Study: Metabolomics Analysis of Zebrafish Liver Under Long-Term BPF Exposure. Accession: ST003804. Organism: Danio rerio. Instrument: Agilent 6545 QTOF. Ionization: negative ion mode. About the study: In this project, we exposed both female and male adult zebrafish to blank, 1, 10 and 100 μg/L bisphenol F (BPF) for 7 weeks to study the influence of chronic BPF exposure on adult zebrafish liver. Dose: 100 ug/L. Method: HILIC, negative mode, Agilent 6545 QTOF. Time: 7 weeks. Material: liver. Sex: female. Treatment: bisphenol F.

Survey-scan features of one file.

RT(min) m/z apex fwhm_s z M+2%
4.16 264.1 1.1e3 10 - -
4.16 204.1 8.5e2 11 - -
4.17 188.1 5.2e2 10 - -
4.19 158.1 2.0e3 10 - -
4.19 202.1 1.3e3 10 - -
4.21 144.1 1.1e3 11 - -
4.24 320.1 1.2e3 13 - -
4.27 446.1 6.1e2 11 - -
4.27 537.7 4.3e2 6 - -
4.32 317.0 2.4e3 19 - -
4.32 346.1 8.2e2 14 - -
4.39 376.9 4.2e2 15 - -
4.40 299.0 3.3e3 13 1 16
4.40 315.0 4.3e2 12 - -
4.44 343.1 1.9e3 7 1 -
4.44 277.0 5.5e2 9 - -
4.45 91.0 2.2e3 26 - -
4.47 128.0 1.8e4 4 1 -
4.47 80.0 1.8e3 20 - -
4.49 125.0 9.4e4 21 1 3
4.50 315.0 3.8e3 6 1 -
4.50 144.0 9.1e2 6 - -
4.50 196.1 4.8e2 5 - -
4.52 146.0 3.2e3 7 - -
4.52 187.1 1.3e3 6 - -
4.52 138.0 5.5e2 5 - -
4.54 189.0 1.4e4 7 1 -
4.54 179.1 3.9e3 7 - -
4.57 148.0 1.3e3 7 - -
4.57 150.0 6.2e2 6 - -
4.60 91.0 4.4e3 84 - -
4.60 140.9 1.3e3 8 - -
4.62 80.9 1.2e4 8 - -
4.62 78.9 8.6e3 9 - -
4.62 272.9 3.7e3 9 - -
4.62 254.9 3.2e3 9 1 -
4.62 252.9 2.9e3 9 - -
4.62 203.1 1.4e3 9 - -
4.62 142.9 1.4e3 7 - -
4.62 332.9 5.9e2 8 - -
4.64 270.9 4.0e3 9 1 -
4.64 330.9 4.5e2 6 - -
4.64 169.9 4.3e2 6 - -
4.70 202.1 2.0e3 8 - -
4.72 173.0 2.0e3 6 - -
4.72 153.0 1.3e3 6 - -
4.72 116.9 9.4e2 9 - -
4.72 171.0 6.2e2 20 - -
4.74 155.0 4.6e2 5 - -
4.75 105.0 6.1e2 7 - -
4.77 171.1 1.9e3 8 - -
4.77 146.1 7.7e2 10 - -
4.79 346.9 6.2e2 14 - -
4.80 286.9 5.7e2 10 - -
4.80 348.9 5.3e2 16 - -
4.82 210.9 2.0e3 12 - -
4.82 226.0 5.2e2 11 - -
4.82 165.0 4.1e2 10 - -
4.84 208.9 4.5e3 12 1 -
4.84 134.9 9.4e2 9 - -
4.84 113.0 7.6e2 16 - -
4.84 330.9 5.8e2 6 - -
4.84 312.9 5.1e2 7 - -
4.85 99.0 6.4e3 8 - -
4.85 134.9 1.3e3 10 - -
4.85 132.0 1.3e3 8 - -
4.85 246.1 1.2e3 10 - -
4.85 131.0 7.0e2 8 - -
4.85 206.0 4.5e2 33 - -
4.85 245.1 4.4e2 4 - -
4.85 256.1 4.2e2 10 - -
4.87 97.0 2.0e4 8 - -
4.87 173.0 1.3e4 6 1 9
4.87 227.0 1.0e4 13 1 -
4.87 229.0 3.3e3 12 - -
4.87 132.9 9.8e2 8 - -
4.87 133.0 7.1e2 18 - -
4.87 143.0 5.8e2 38 - -
4.87 209.0 4.7e2 17 - -
4.87 197.8 4.6e2 7 - -
4.87 111.0 4.6e2 32 - -
4.87 195.8 4.4e2 6 - -
4.89 149.0 1.4e3 8 - -
4.90 212.0 9.3e2 11 - -
4.92 116.1 4.8e3 8 - -
4.93 123.9 7.0e2 18 - -
4.95 125.9 5.4e2 20 - -
4.97 215.0 1.5e3 8 - -
4.98 114.1 9.8e3 8 1 -
4.98 135.0 5.2e3 9 - -
4.98 163.0 5.3e2 12 - -
4.98 217.0 4.9e2 14 - -
5.00 129.0 2.0e3 22 - -
5.02 173.0 1.1e4 22 - -
5.02 282.1 1.3e3 9 - -
5.03 138.0 4.8e3 8 - -
5.03 191.0 2.5e3 25 - -
5.03 89.0 1.1e3 7 - -
5.05 312.0 6.2e2 9 - -
5.05 318.1 4.2e2 4 - -
5.07 220.1 7.6e2 13 - -
5.08 310.1 1.6e3 7 1 -
5.10 209.0 6.6e2 11 - -
5.12 89.0 1.5e3 10 - -
5.12 339.9 6.7e2 97 - -
5.12 184.1 5.1e2 47 - -
5.12 361.0 4.2e2 10 - -
5.13 179.1 2.3e3 12 - -
5.13 71.0 6.5e2 22 - -
5.15 95.0 9.3e3 108 - -
5.15 161.0 5.0e2 17 - -
5.15 144.1 4.8e2 5 - -
5.17 101.0 4.4e2 90 - -
5.18 167.0 1.7e3 14 - -
5.18 194.9 1.2e3 26 - -
5.20 173.0 2.5e3 22 - -
5.20 154.9 5.3e2 19 - -
5.22 165.0 6.1e3 9 - -
5.22 212.1 4.4e2 7 - -
5.22 273.1 4.3e2 5 - -
5.25 250.1 4.3e2 5 - -
5.27 280.1 1.7e3 9 - -
5.28 337.9 1.6e3 98 - -
5.28 145.0 8.9e2 12 - -
5.28 335.0 5.9e2 8 - -
5.30 309.0 1.3e3 10 - -
5.30 239.0 7.0e2 8 - -
5.32 135.0 4.0e4 8 1 1
5.32 327.1 2.4e3 9 - -
5.33 180.1 1.6e3 8 - -
5.33 191.1 8.6e2 8 - -
5.37 101.0 8.1e2 10 - -
5.38 167.0 2.1e3 7 - -
5.38 222.1 6.0e2 8 - -
5.38 185.0 4.9e2 5 - -
5.42 174.0 2.8e3 12 - -
5.42 143.1 4.4e2 91 - -
5.45 395.1 3.5e3 15 - -
5.45 171.0 1.8e3 4 - -
5.48 127.1 1.6e3 10 - -
5.48 154.0 6.1e2 12 - -
5.50 203.1 3.0e5 11 1 1
5.50 415.1 1.3e4 7 1 4
5.50 414.1 2.6e3 7 - -
5.50 407.1 1.9e3 8 1 -
5.50 307.0 6.5e2 10 - -
5.50 185.0 5.8e2 13 - -
5.50 385.0 4.9e2 11 - -
5.52 99.0 3.2e3 13 - -
5.52 104.0 2.9e3 37 - -
5.52 102.1 1.7e3 10 - -
5.52 403.0 1.2e3 14 - -
5.52 429.1 7.0e2 8 - -
5.56 396.1 5.9e2 15 - -
5.60 383.1 2.2e3 7 - -
5.60 113.0 1.6e3 5 - -
5.60 455.1 6.5e2 9 - -
5.60 487.1 6.4e2 7 - -
5.61 391.1 3.4e3 7 1 -
5.61 390.1 8.4e2 8 - -
5.65 242.1 4.5e2 15 - -
5.65 206.0 4.3e2 19 - -
5.66 245.0 1.2e4 7 1 -
5.66 179.1 1.2e4 20 1 -
5.66 89.0 9.4e3 22 - -
5.66 119.0 5.0e3 25 1 -
5.66 367.1 4.1e3 9 1 -
5.66 215.0 3.1e3 17 - -
5.66 113.0 2.2e3 21 - -
5.66 71.0 2.2e3 23 - -
5.66 161.0 2.1e3 22 - -
5.66 101.0 1.9e3 22 - -
5.66 366.1 1.0e3 8 - -
5.66 131.0 6.1e2 24 - -
5.66 248.1 5.4e2 7 - -
5.66 85.0 5.0e2 20 - -
5.68 547.2 7.1e2 9 - -
5.68 463.1 5.9e2 9 - -
5.70 173.0 2.2e3 20 - -
5.70 143.0 1.4e3 22 - -
5.70 217.0 1.1e3 17 - -
5.70 283.0 9.3e2 17 - -
5.70 83.0 7.0e2 75 - -
5.70 173.1 6.0e2 12 - -
5.71 784.2 2.2e3 8 1 -
5.71 116.9 1.2e3 21 - -
5.73 361.0 1.1e3 17 - -
5.73 209.0 9.4e2 21 - -
5.73 85.0 5.5e2 16 - -
5.73 149.0 5.4e2 20 - -
5.75 195.1 6.0e3 10 1 -
5.75 236.1 6.6e2 9 - -
5.75 189.0 6.1e2 23 - -
5.75 220.0 5.2e2 10 - -
5.75 215.1 4.2e2 19 - -
5.76 190.0 4.2e2 17 - -
5.80 147.0 1.4e3 62 - -
5.80 227.0 9.4e2 18 - -
5.80 115.1 4.7e2 38 - -
5.81 165.0 7.1e3 9 - -
